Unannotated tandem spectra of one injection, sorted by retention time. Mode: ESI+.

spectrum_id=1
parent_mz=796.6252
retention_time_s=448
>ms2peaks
104.075  75
184.051  1000
185.054  57
796.628  62
END

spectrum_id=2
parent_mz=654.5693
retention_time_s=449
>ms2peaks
83.049  29
84.992  141
85.067  20
99.011  20
107.054  23
111.049  19
137.101  26
144.074  37
161.108  27
217.176  25
227.112  23
237.202  31
239.218  52
240.222  20
257.228  32
269.156  36
276.251  18
297.194  21
337.166  34
337.228  22
338.171  21
339.185  60
339.243  119
340.186  21
341.154  19
341.199  111
355.216  59
356.219  26
398.328  37
424.321  20
448.836  21
500.482  19
532.515  19
652.551  199
654.567  1000
END

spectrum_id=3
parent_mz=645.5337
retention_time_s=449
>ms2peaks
95.053  46
109.070  45
121.071  51
126.002  42
256.248  46
262.237  170
263.240  55
264.253  927
265.256  182
280.248  368
281.253  88
500.477  220
501.483  82
502.495  1000
503.499  432
504.502  81
518.489  203
519.494  85
520.505  984
521.510  418
522.522  251
523.521  86
627.517  43
END

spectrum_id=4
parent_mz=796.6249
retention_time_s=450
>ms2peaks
104.075  81
184.051  1000
185.055  61
796.625  56
END

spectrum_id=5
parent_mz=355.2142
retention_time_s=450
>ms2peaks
131.054  53
257.330  61
355.213  1000
END

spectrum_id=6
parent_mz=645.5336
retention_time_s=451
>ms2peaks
256.248  52
262.238  162
264.254  833
265.256  186
280.249  349
281.253  84
282.264  41
500.481  232
501.482  87
502.495  909
503.499  421
504.502  77
518.489  241
519.491  65
520.506  1000
521.512  366
522.522  254
523.526  57
627.524  66
END

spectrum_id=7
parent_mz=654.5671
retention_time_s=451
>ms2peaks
67.015  18
84.994  188
99.014  15
109.067  18
123.088  19
144.077  53
157.023  19
171.114  16
217.184  15
219.191  27
237.203  20
239.218  17
257.229  24
297.195  15
311.208  16
337.169  27
339.184  113
339.244  89
340.246  46
341.195  130
342.202  18
343.207  17
355.214  48
357.202  23
398.323  30
516.517  26
533.496  19
534.521  24
652.552  174
654.566  1000
END

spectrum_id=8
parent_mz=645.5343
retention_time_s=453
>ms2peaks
126.003  44
256.247  51
262.238  171
264.253  785
265.258  162
280.248  357
281.253  63
327.217  42
500.479  208
501.485  92
502.494  1000
503.498  398
504.504  58
518.488  182
519.496  61
520.506  990
521.509  390
522.521  285
523.528  93
627.519  71
END

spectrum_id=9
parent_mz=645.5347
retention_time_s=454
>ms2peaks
95.051  42
121.073  40
135.089  58
256.246  47
262.239  145
264.253  907
265.256  135
280.250  342
281.253  50
341.199  59
500.478  167
501.485  69
502.495  1000
503.497  381
504.501  64
518.490  265
519.492  87
520.506  930
521.510  447
522.521  284
523.524  79
627.523  75
END

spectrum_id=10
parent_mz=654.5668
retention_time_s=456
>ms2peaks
84.994  143
85.996  14
95.053  16
111.049  13
121.071  21
144.072  19
219.188  22
237.203  19
239.220  42
255.144  26
257.236  20
297.194  18
311.220  17
337.172  13
339.184  59
339.242  162
340.242  24
341.197  145
355.178  19
355.218  45
356.226  14
357.189  17
398.317  39
514.500  25
516.513  15
532.500  20
534.513  17
541.522  12
652.548  150
654.567  1000
END

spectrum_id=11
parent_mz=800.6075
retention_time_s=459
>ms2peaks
104.075  176
132.074  79
184.051  405
185.054  49
797.627  29
798.636  17
800.607  1000
END

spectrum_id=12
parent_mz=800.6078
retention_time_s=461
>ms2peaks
104.075  214
132.074  98
178.085  27
184.051  433
185.054  40
186.055  18
800.609  1000
END

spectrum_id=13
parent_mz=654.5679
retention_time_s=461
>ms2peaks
83.049  16
84.994  162
85.997  11
86.997  11
109.072  11
117.062  12
121.072  21
133.071  15
135.090  11
144.074  24
157.021  16
237.207  25
238.207  13
239.218  25
241.126  22
255.142  21
257.231  40
275.239  18
280.245  18
283.175  29
331.204  23
339.184  56
339.244  120
340.187  21
340.247  24
341.148  14
341.198  59
342.197  21
355.178  15
355.214  43
357.186  19
367.186  13
398.318  31
516.507  22
652.555  132
654.568  1000
END

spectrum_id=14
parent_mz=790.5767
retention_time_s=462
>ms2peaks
86.062  54
97.067  40
146.955  227
184.051  1000
585.527  106
586.528  72
607.504  231
608.513  72
609.510  40
731.502  577
732.504  275
733.511  98
787.603  54
788.609  78
790.575  376
END

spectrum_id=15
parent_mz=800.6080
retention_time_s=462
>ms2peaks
104.075  223
132.074  91
184.051  445
185.054  53
797.630  21
798.636  21
800.608  1000
END

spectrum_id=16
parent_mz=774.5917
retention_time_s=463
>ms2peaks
104.075  176
132.074  81
184.051  841
185.055  77
186.055  57
731.503  49
771.611  34
774.593  1000
END

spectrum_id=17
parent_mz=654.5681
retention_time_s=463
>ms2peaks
84.994  87
85.998  12
95.051  20
97.066  15
109.068  36
121.070  15
123.090  26
135.089  47
137.105  20
144.076  24
164.126  13
181.136  19
219.190  21
237.206  33
239.222  34
241.125  20
255.150  13
255.219  14
257.230  43
267.247  12
269.161  21
280.249  14
311.208  15
325.204  11
337.169  33
339.182  24
339.244  131
340.189  19
340.248  27
341.198  110
355.211  52
398.322  32
516.519  25
534.524  18
652.555  98
654.567  1000
END

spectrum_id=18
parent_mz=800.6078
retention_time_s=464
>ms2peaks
86.061  16
104.075  208
132.074  84
184.051  383
185.054  40
797.629  28
798.640  16
800.608  1000
END

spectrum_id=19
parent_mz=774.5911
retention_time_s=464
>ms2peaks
104.075  240
132.074  60
163.983  29
184.051  677
185.055  61
186.057  32
731.506  36
771.608  36
774.593  1000
END

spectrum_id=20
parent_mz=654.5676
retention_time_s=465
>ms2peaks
84.993  81
95.052  19
97.067  17
136.096  11
144.076  30
147.090  11
149.108  18
184.051  11
189.138  11
195.150  14
219.191  16
237.204  44
239.221  13
241.126  12
255.144  12
257.232  22
262.238  17
269.157  19
275.247  13
283.181  12
285.263  11
311.205  24
335.176  15
337.167  85
338.168  40
339.178  45
339.241  156
340.246  56
341.197  71
342.204  16
355.217  59
356.222  19
398.318  13
502.495  15
652.551  117
654.567  1000
END

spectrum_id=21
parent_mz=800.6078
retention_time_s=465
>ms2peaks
104.075  228
132.074  91
184.051  378
185.054  45
797.629  26
798.635  15
800.608  1000
END

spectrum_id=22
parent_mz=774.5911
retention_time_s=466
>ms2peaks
104.075  172
132.072  56
163.984  28
178.084  26
184.051  629
185.053  110
186.057  37
731.499  39
732.501  26
771.602  41
774.591  1000
END

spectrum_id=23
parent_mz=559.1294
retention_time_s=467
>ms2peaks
95.053  9
147.090  7
184.861  9
185.865  7
223.048  27
224.047  11
250.169  7
285.991  10
286.993  8
356.059  6
357.067  7
394.302  8
503.340  11
559.129  1000
END

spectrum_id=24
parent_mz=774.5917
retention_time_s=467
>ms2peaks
104.075  234
132.074  67
163.983  36
184.051  654
185.055  92
186.055  43
731.504  30
771.597  42
772.621  27
774.593  1000
END

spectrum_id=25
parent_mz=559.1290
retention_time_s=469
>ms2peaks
227.022  22
325.190  21
359.243  19
375.283  23
559.130  1000
END

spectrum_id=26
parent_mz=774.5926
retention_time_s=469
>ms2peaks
104.075  145
132.074  67
184.051  637
185.054  82
731.499  47
774.590  1000
END

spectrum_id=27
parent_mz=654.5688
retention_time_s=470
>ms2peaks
81.032  12
84.993  131
93.035  9
95.052  24
121.075  10
144.075  26
153.104  9
177.139  11
219.192  30
237.207  25
238.207  9
239.220  51
241.127  12
242.130  12
257.230  22
258.233  10
262.241  13
269.160  10
283.174  13
297.194  22
311.211  22
339.182  39
339.243  126
340.185  11
340.246  35
341.201  68
342.202  12
355.185  15
355.219  19
356.220  18
357.201  12
398.317  29
514.490  13
534.525  12
652.553  51
654.568  1000
END

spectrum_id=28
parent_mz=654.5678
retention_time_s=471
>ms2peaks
84.993  172
85.996  22
95.054  10
97.069  11
111.085  10
123.087  14
137.105  18
144.075  28
147.090  11
153.098  12
161.109  11
184.052  14
219.195  19
237.204  30
239.219  29
255.140  11
257.233  24
269.159  15
275.242  9
283.181  27
285.172  9
297.186  10
322.856  10
339.184  43
339.242  155
340.189  13
340.245  43
341.198  62
355.184  19
355.216  51
357.190  17
398.318  16
502.507  12
534.523  14
652.549  55
654.567  1000
END

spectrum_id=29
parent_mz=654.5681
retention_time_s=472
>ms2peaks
83.050  17
84.993  172
97.033  9
109.070  9
111.087  13
121.072  12
135.089  9
144.076  11
150.109  9
151.125  15
177.146  12
184.056  9
219.196  20
237.202  39
239.220  22
241.126  10
255.143  23
257.231  11
258.234  12
269.162  15
283.175  10
297.192  12
311.211  11
337.165  13
337.227  10
339.179  36
339.241  117
340.189  15
340.247  33
341.198  69
355.178  11
355.215  22
356.216  12
398.316  30
652.555  47
654.568  1000
END

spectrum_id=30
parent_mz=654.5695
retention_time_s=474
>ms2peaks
84.993  199
85.997  11
97.068  19
109.072  15
111.086  21
135.087  13
137.103  13
144.075  28
184.051  12
219.192  18
237.202  25
239.219  35
240.218  10
255.141  12
257.238  33
258.240  13
269.164  16
278.269  24
283.173  18
297.195  27
311.209  21
339.181  67
339.241  118
340.189  12
340.247  39
341.200  77
342.201  12
355.212  40
356.216  10
357.191  16
398.317  35
399.319  10
516.518  13
532.506  18
652.547  30
654.566  1000
END

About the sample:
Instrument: maXis
Method: C18 reverse phase, ESI positive, maXis
Run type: blank
Title: Sarcophyton coral samples from Palau
MassIVE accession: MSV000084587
